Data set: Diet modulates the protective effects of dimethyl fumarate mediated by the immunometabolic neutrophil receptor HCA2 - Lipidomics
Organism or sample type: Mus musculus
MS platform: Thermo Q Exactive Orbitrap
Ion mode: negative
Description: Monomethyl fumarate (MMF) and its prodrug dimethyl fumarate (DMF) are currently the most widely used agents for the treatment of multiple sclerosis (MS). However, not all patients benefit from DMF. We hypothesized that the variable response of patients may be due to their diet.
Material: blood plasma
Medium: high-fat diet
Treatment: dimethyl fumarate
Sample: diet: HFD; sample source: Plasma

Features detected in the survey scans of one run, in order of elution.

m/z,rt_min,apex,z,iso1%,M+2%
1080.5757,16.21,1.1e5,1,83,-
730.5787,16.21,8.8e4,-,-,-
1148.5642,16.21,7.6e4,-,-,-
1216.5506,16.21,5.8e4,-,-,-
1284.5365,16.21,4.2e4,-,-,-
1352.5260,16.21,3.2e4,1,110,-
859.6626,16.24,6.2e5,1,53,16
832.6496,16.24,5.5e5,1,50,70
886.7024,16.24,2.5e5,1,49,16
978.6519,16.24,2.3e5,1,53,18
900.6125,16.24,1.6e5,1,46,28
856.6930,16.24,1.2e5,-,-,-
770.6095,16.24,9.7e4,1,46,-
968.6019,16.24,8.4e4,1,55,-
1090.8529,16.24,7.1e4,1,74,-
1046.6395,16.24,6.7e4,-,-,-
1036.5891,16.24,5.8e4,1,64,-
954.5543,16.24,5.0e4,1,66,-
960.5662,16.24,4.9e4,-,-,-
958.5754,16.24,4.8e4,-,-,-
1032.5703,16.24,4.7e4,-,-,-
1104.5770,16.24,4.2e4,-,-,-
1168.5462,16.24,4.1e4,-,-,-
996.8228,16.24,3.8e4,-,-,-
942.6021,16.24,3.8e4,-,-,-
992.6664,16.24,3.6e4,-,-,-
1022.5427,16.24,3.5e4,-,-,-
926.6189,16.24,3.3e4,-,-,-
828.6977,16.28,5.8e5,1,51,18
832.6250,16.28,4.4e5,1,51,-
678.6077,16.28,2.5e5,1,41,12
942.6908,16.28,2.1e5,1,51,14
632.6013,16.28,1.9e5,1,42,16
894.6641,16.28,1.4e5,1,55,-
864.6755,16.28,1.3e5,1,58,45
695.5978,16.28,1.1e5,1,43,-
964.5843,16.28,1.0e5,1,44,24
896.5976,16.28,9.8e4,1,65,33
668.5790,16.28,8.4e4,-,-,-
1100.5584,16.28,5.9e4,1,69,33
